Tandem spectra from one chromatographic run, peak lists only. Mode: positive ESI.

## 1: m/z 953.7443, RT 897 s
```
158.967,0.022
193.055,0.016
200.954,0.024
226.952,0.015
237.079,0.023
263.097,0.017
297.297,0.015
298.301,0.014
311.311,0.020
381.389,0.022
431.282,0.010
432.283,0.012
529.428,0.016
530.430,0.015
546.867,0.012
950.824,0.014
951.823,0.021
953.745,1.000
```

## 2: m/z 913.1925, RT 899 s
```
200.953,0.066
223.064,0.140
267.000,0.174
268.000,0.059
281.051,0.299
282.051,0.152
283.049,0.085
341.018,0.242
342.019,0.132
343.015,0.096
355.070,0.628
356.070,0.254
357.068,0.235
358.069,0.074
371.099,0.068
429.089,0.076
430.086,0.079
913.192,1.000
```

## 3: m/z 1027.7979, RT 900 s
```
200.953,0.063
226.954,0.110
237.081,0.087
355.067,0.037
356.072,0.042
417.264,0.056
1023.863,0.056
1025.804,0.545
1027.800,1.000
```

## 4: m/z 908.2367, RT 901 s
```
147.066,0.061
207.033,0.072
223.064,0.166
267.000,0.269
268.000,0.062
281.052,0.415
282.052,0.098
299.062,0.074
341.018,0.359
342.019,0.118
343.016,0.127
355.070,1.000
356.071,0.317
357.068,0.222
371.102,0.121
415.036,0.079
429.088,0.183
430.091,0.078
```

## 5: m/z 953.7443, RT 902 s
```
158.965,0.013
179.002,0.011
200.952,0.012
223.064,0.013
237.081,0.023
277.147,0.011
297.297,0.019
298.297,0.010
311.313,0.015
315.307,0.013
356.069,0.010
381.387,0.010
445.333,0.013
529.426,0.028
530.430,0.019
549.573,0.011
950.812,0.011
953.744,1.000
```

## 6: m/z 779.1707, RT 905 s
```
163.062,0.036
207.069,0.051
208.069,0.034
237.080,1.000
238.081,0.300
239.077,0.170
240.076,0.046
281.051,0.062
311.099,0.058
312.099,0.037
779.171,0.487
```

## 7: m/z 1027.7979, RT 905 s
```
158.965,0.065
200.956,0.058
226.952,0.073
237.083,0.043
297.301,0.037
1023.863,0.050
1025.804,0.560
1027.799,1.000
```

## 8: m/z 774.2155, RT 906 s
```
207.069,0.080
237.080,1.000
238.081,0.198
239.079,0.091
281.050,0.054
311.099,0.045
```

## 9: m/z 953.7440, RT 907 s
```
158.965,0.011
179.002,0.022
193.055,0.016
226.953,0.018
237.080,0.025
263.095,0.011
277.149,0.011
297.295,0.036
311.315,0.016
315.309,0.012
341.016,0.014
445.331,0.017
446.339,0.015
529.428,0.017
697.609,0.013
949.815,0.011
950.830,0.010
953.744,1.000
```

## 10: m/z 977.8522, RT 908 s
```
158.967,0.024
179.002,0.020
200.955,0.019
207.033,0.031
221.086,0.085
222.084,0.022
226.953,0.035
281.051,0.107
282.053,0.033
341.017,0.086
342.017,0.019
355.069,0.059
356.071,0.037
357.067,0.020
415.038,0.021
429.087,0.063
938.866,0.026
977.854,1.000
```

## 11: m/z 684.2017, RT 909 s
```
147.068,0.158
207.033,0.239
221.085,0.332
222.085,0.063
223.082,0.048
266.999,0.197
267.998,0.056
281.051,0.184
341.018,1.000
342.018,0.253
343.016,0.151
355.070,0.361
356.071,0.098
357.069,0.057
359.027,0.115
400.984,0.085
429.088,0.200
430.090,0.065
```

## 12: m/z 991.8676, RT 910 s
```
226.951,0.080
986.232,0.144
987.230,0.271
988.234,0.145
989.227,0.120
990.234,0.043
991.868,1.000
```

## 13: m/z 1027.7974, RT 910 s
```
200.953,0.072
226.952,0.132
237.080,0.079
281.054,0.044
614.860,0.045
1022.865,0.047
1025.802,0.626
1027.800,1.000
```

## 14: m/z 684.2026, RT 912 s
```
147.068,0.116
207.033,0.235
221.085,0.307
222.086,0.044
225.044,0.033
266.999,0.162
281.051,0.162
341.018,1.000
342.018,0.252
343.015,0.126
355.070,0.315
356.070,0.081
357.068,0.048
359.028,0.082
400.984,0.075
429.088,0.198
430.089,0.057
431.086,0.038
```

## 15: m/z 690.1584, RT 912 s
```
147.068,0.038
207.034,0.065
209.031,0.029
221.086,0.068
222.086,0.032
223.083,0.029
267.000,0.035
268.997,0.027
281.051,0.040
341.018,0.160
342.018,0.132
343.016,0.164
344.016,0.045
355.070,0.053
356.070,0.049
357.068,0.057
431.087,0.045
690.159,1.000
```

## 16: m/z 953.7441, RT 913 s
```
200.954,0.024
226.952,0.029
237.080,0.026
478.875,0.014
953.745,1.000
```

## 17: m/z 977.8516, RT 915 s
```
147.068,0.275
207.034,0.338
221.085,0.687
225.043,0.107
281.051,1.000
282.052,0.184
283.049,0.116
295.103,0.123
299.061,0.121
341.018,0.626
342.018,0.181
355.070,0.662
356.071,0.180
415.036,0.283
416.036,0.131
429.089,0.421
430.089,0.130
977.854,0.956
```

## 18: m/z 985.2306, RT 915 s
```
147.068,0.175
207.033,0.309
221.085,0.500
222.085,0.138
281.051,0.939
282.052,0.231
283.049,0.159
341.017,0.511
342.018,0.149
343.016,0.150
355.069,0.621
356.070,0.219
357.067,0.148
415.036,0.221
429.088,0.286
430.088,0.131
431.087,0.146
985.231,1.000
```

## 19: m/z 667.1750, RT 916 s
```
147.068,0.212
190.943,0.090
207.033,0.232
216.942,0.059
221.086,0.207
222.086,0.053
266.999,0.167
281.051,0.160
324.985,0.097
326.917,0.077
341.018,1.000
342.018,0.261
343.015,0.145
355.070,0.172
356.070,0.071
359.027,0.097
401.982,0.048
429.089,0.074
```

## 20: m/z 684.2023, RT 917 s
```
147.068,0.125
207.033,0.228
221.085,0.321
222.086,0.051
267.000,0.159
281.051,0.175
282.052,0.038
341.018,1.000
342.018,0.252
343.016,0.145
355.070,0.324
356.071,0.093
357.068,0.051
359.028,0.081
400.985,0.084
429.088,0.199
430.089,0.071
431.087,0.048
```

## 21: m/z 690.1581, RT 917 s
```
147.067,0.056
207.033,0.075
221.085,0.092
222.087,0.034
223.083,0.038
267.000,0.037
268.997,0.036
281.052,0.041
341.017,0.200
342.018,0.148
343.015,0.202
344.015,0.057
355.069,0.056
356.070,0.047
357.068,0.073
430.089,0.036
431.087,0.043
690.158,1.000
```

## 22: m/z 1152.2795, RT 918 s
```
221.085,0.083
223.064,0.062
266.999,0.133
281.051,0.268
282.052,0.090
341.017,0.296
342.018,0.129
343.015,0.104
355.069,0.729
356.070,0.312
357.067,0.266
358.068,0.064
371.101,0.163
372.102,0.086
429.087,0.221
430.088,0.128
431.086,0.107
1152.280,1.000
```

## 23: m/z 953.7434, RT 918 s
```
200.953,0.025
226.953,0.018
238.082,0.013
277.148,0.016
297.299,0.015
298.300,0.016
529.424,0.016
546.864,0.012
953.744,1.000
```

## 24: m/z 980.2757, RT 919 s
```
147.068,0.188
207.033,0.310
221.085,0.683
222.086,0.120
266.999,0.107
281.051,1.000
282.052,0.210
283.049,0.109
341.018,0.558
342.018,0.166
343.016,0.102
355.069,0.628
356.070,0.189
357.067,0.114
415.036,0.267
429.088,0.336
430.089,0.139
977.853,0.278
```

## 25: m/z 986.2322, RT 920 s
```
147.068,0.182
207.033,0.247
221.085,0.449
222.086,0.162
281.052,0.675
282.052,0.281
283.049,0.186
341.018,0.394
342.018,0.195
343.016,0.162
355.070,0.463
356.070,0.229
357.068,0.186
415.036,0.132
429.088,0.249
430.089,0.157
431.087,0.149
986.234,1.000
```

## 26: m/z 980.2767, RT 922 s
```
147.068,0.195
207.033,0.273
221.085,0.637
222.086,0.106
281.051,1.000
282.052,0.240
295.102,0.108
299.062,0.110
341.018,0.580
342.018,0.208
343.015,0.126
355.069,0.633
356.070,0.236
357.068,0.106
415.036,0.226
429.088,0.350
430.089,0.146
977.853,0.201
```

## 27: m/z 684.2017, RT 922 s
```
147.068,0.132
207.034,0.207
221.086,0.281
222.085,0.068
266.999,0.183
281.051,0.164
282.052,0.041
324.986,0.042
341.018,1.000
342.018,0.273
343.016,0.178
355.070,0.311
356.070,0.107
357.067,0.056
359.028,0.134
400.986,0.093
429.088,0.214
430.089,0.075
```

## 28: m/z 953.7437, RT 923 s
```
179.000,0.014
193.054,0.015
200.953,0.037
226.951,0.017
237.080,0.022
297.297,0.017
311.314,0.015
950.829,0.011
951.727,0.011
953.745,1.000
```

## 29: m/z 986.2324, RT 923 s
```
147.068,0.178
207.033,0.196
221.085,0.474
222.086,0.127
223.082,0.127
281.051,0.648
282.052,0.265
283.049,0.226
341.017,0.424
342.018,0.200
343.016,0.164
355.069,0.440
356.070,0.193
357.067,0.163
415.036,0.116
429.088,0.183
430.089,0.153
986.233,1.000
```

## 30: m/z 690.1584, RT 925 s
```
147.068,0.057
207.033,0.063
209.030,0.047
216.943,0.040
221.084,0.080
267.000,0.047
267.999,0.037
281.052,0.059
341.017,0.182
342.019,0.153
343.016,0.155
344.015,0.084
355.071,0.060
356.070,0.058
357.068,0.103
430.089,0.037
431.087,0.049
690.159,1.000
```

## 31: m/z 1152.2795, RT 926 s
```
221.086,0.170
226.952,0.166
266.999,0.252
281.051,0.489
282.051,0.181
283.048,0.206
341.017,0.498
342.019,0.283
343.014,0.174
355.070,0.993
356.070,0.437
357.068,0.383
371.100,0.298
373.099,0.146
429.088,0.379
430.091,0.191
431.087,0.221
1152.280,1.000
```

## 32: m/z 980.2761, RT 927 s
```
147.068,0.196
207.033,0.275
221.085,0.552
222.085,0.108
266.999,0.099
281.051,1.000
282.052,0.179
283.049,0.105
295.103,0.099
341.018,0.531
342.018,0.143
355.070,0.614
356.070,0.191
357.067,0.112
415.036,0.198
429.088,0.316
430.088,0.149
977.852,0.263
```

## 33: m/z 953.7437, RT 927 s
```
158.966,0.014
200.951,0.017
226.951,0.024
237.080,0.015
253.021,0.010
267.036,0.014
297.297,0.037
298.300,0.014
311.311,0.021
355.068,0.009
445.332,0.012
446.336,0.011
529.427,0.031
530.426,0.010
531.424,0.012
546.871,0.012
953.744,1.000
```

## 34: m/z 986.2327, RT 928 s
```
147.068,0.219
207.033,0.232
221.085,0.575
222.086,0.135
281.051,0.672
282.051,0.278
283.049,0.205
341.017,0.416
342.018,0.183
343.016,0.154
355.069,0.408
356.070,0.184
357.068,0.201
415.035,0.152
429.089,0.221
430.088,0.146
431.086,0.164
986.233,1.000
```

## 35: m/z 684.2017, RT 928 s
```
147.068,0.155
207.033,0.297
221.085,0.374
222.086,0.057
223.065,0.048
266.999,0.207
268.000,0.051
281.051,0.188
341.018,1.000
342.018,0.262
343.015,0.202
355.069,0.458
356.070,0.114
357.067,0.085
359.028,0.136
400.984,0.099
429.089,0.267
430.088,0.099
```

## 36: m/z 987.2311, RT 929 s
```
147.068,0.115
207.033,0.114
221.085,0.291
222.086,0.116
281.051,0.372
282.052,0.156
283.049,0.155
341.018,0.199
342.018,0.132
343.015,0.119
355.070,0.199
356.070,0.137
357.067,0.143
429.088,0.111
430.089,0.087
431.087,0.101
985.232,1.000
987.232,0.865
```

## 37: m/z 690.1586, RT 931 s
```
147.068,0.084
207.033,0.067
216.943,0.073
221.085,0.118
268.998,0.062
283.047,0.056
341.017,0.198
342.018,0.197
343.015,0.188
352.917,0.076
355.072,0.065
356.072,0.098
357.067,0.077
361.028,0.049
431.086,0.065
432.085,0.058
685.431,0.056
690.158,1.000
```

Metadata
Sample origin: Streptomyces
Acquired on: Bruker maXis ESI Quadrupole TOF
Study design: Extracts of many Streptomyces strains, mostly insect-associated, were profiled by untargeted LC-MS metabolomics to compare chemical diversity. Each run is a different strain grown on agar, so the design is a strain survey without defined replicate groups.
Material: agar culture extract
Extract: methanol, solid phase extraction
Medium: YPM agar
Keywords: Streptomyces, Insect-associated
